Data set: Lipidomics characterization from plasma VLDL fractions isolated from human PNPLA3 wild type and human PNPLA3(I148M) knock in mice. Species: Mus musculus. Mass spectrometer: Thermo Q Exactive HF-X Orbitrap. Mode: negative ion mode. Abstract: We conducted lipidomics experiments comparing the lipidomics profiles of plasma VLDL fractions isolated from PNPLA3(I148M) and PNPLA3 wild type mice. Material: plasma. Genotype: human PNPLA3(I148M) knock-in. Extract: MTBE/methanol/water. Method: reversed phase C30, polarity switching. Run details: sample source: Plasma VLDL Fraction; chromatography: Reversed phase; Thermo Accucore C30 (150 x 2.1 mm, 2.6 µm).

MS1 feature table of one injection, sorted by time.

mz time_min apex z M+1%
348.8596 25.75 2.0e5 - -
250.9810 25.75 2.0e5 - -
209.9266 25.75 1.3e5 - -
365.8844 25.75 1.2e5 - -
285.9092 25.75 1.1e5 - -
249.0488 25.77 2.6e5 - -
372.9019 25.77 1.9e5 - -
440.8895 25.77 1.6e5 - -
230.9559 25.77 1.5e5 - -
502.8602 25.78 8.8e4 - -
434.8721 25.80 9.1e4 - -
203.0599 25.83 1.1e5 - -
570.8474 25.89 7.0e4 - -
272.8991 25.93 7.3e4 - -
225.8972 25.98 1.6e5 - -
249.0493 26.04 2.3e5 - -
248.9973 26.05 9.4e4 - -
248.9012 26.07 3.0e5 - -
207.9309 26.10 2.9e5 - -
232.9312 26.10 2.9e5 - -
299.9193 26.10 2.8e5 - -
227.8943 26.10 2.2e5 - -
229.9373 26.10 1.6e5 - -
283.8562 26.10 1.4e5 - -
390.8714 26.10 1.3e5 - -
303.9138 26.10 1.3e5 - -
239.9496 26.10 1.2e5 - -
249.0067 26.10 1.1e5 - -
247.1052 26.10 9.1e4 - -
209.9266 26.10 8.6e4 - -
260.9163 26.10 8.2e4 - -
250.9809 26.10 7.8e4 - -
348.8603 26.10 7.4e4 - -
317.9657 26.10 7.2e4 - -
248.9449 26.11 9.4e4 - -
248.9495 26.11 9.0e4 - -
224.9493 26.11 8.3e4 - -
200.9192 26.19 1.8e5 - -
215.8683 26.23 2.4e5 - -
202.9180 26.23 1.9e5 - -
248.9053 26.23 1.7e5 - -
236.9299 26.23 1.4e5 - -
237.9306 26.23 6.8e4 - -
209.9265 26.23 6.7e4 - -
225.8972 26.25 2.4e5 - -
249.0426 26.25 2.1e5 - -
257.9393 26.25 1.7e5 - -
303.9137 26.25 1.0e5 - -
227.8942 26.25 9.1e4 - -
249.0058 26.26 8.9e4 - -
248.9449 26.29 7.8e4 - -
248.9408 26.40 7.2e4 - -
248.8998 26.43 2.2e5 - -
225.8970 26.43 1.1e5 - -
248.8970 26.59 1.1e5 - -
248.9048 26.63 1.6e5 - -
348.8596 26.66 1.1e5 - -
249.0466 26.70 2.2e5 - -
303.9141 26.70 1.2e5 - -
248.8501 26.70 1.1e5 - -
249.0069 26.70 7.6e4 - -
248.9973 26.73 7.3e4 - -
248.9409 26.74 9.2e4 - -
249.0019 26.82 8.1e4 - -
248.9010 26.85 2.4e5 - -
225.8971 26.85 9.0e4 - -
249.0492 26.88 1.8e5 - -
248.9494 26.99 7.4e4 - -
248.9410 27.08 1.1e5 - -
248.9973 27.14 9.3e4 - -
248.9013 27.15 2.4e5 - -
248.9449 27.15 9.1e4 - -
249.0479 27.20 2.4e5 - -
248.8966 27.20 1.4e5 - -
249.0426 27.22 2.3e5 - -
225.8972 27.22 8.5e4 - -
249.0060 27.29 9.3e4 - -
248.9011 27.31 2.7e5 - -
249.0454 27.40 3.0e5 - -
248.9410 27.40 1.2e5 - -
249.0018 27.40 9.1e4 - -
248.9052 27.43 1.8e5 - -
249.0487 27.49 2.2e5 - -
249.0062 27.53 1.2e5 - -
248.9451 27.56 1.1e5 - -
348.8592 27.61 1.2e5 - -
257.9394 27.67 1.9e5 - -
390.8719 27.67 1.6e5 - -
299.9189 27.67 9.9e4 - -
273.0343 27.67 7.0e4 - -
303.9139 27.72 2.5e5 - -
222.9619 27.72 7.2e4 - -
249.0423 27.76 2.1e5 - -
248.9048 27.78 2.1e5 - -
249.0019 27.84 9.7e4 - -
248.8977 27.85 2.5e5 - -
207.8366 27.88 2.2e5 - -
239.9496 27.88 2.2e5 - -
205.8393 27.88 2.2e5 - -
209.9265 27.88 1.9e5 - -
248.8500 27.88 1.8e5 - -
232.9315 27.88 1.8e5 - -
390.8711 27.88 1.3e5 - -
247.9833 27.88 1.2e5 - -
250.9808 27.88 1.1e5 - -
246.8526 27.88 1.1e5 - -
250.8471 27.88 1.1e5 - -
249.0429 28.02 2.9e5 - -
224.9481 28.02 1.0e5 - -
371.8764 28.06 6.6e4 - -
248.9973 28.09 1.2e5 - -
248.9494 28.19 1.7e5 - -
224.9514 28.26 7.6e4 - -
248.8961 28.28 1.7e5 - -
248.9450 28.31 1.4e5 - -
229.0078 28.35 8.0e4 - -
249.0096 28.40 7.8e4 - -
224.9489 28.42 8.6e4 - -
248.9537 28.48 1.6e5 - -
236.9295 28.48 1.0e5 - -
215.8682 28.49 1.3e5 - -
209.9266 28.52 8.5e4 - -
232.9318 28.52 8.0e4 - -
299.9192 28.52 6.7e4 - -
249.0099 28.64 6.8e4 - -
326.9036 28.70 6.6e4 - -
328.9041 28.73 8.0e4 - -
396.8916 28.76 7.2e4 - -
248.9369 28.84 7.2e4 - -
248.8968 28.85 2.5e5 - -
249.0417 28.95 2.9e5 - -
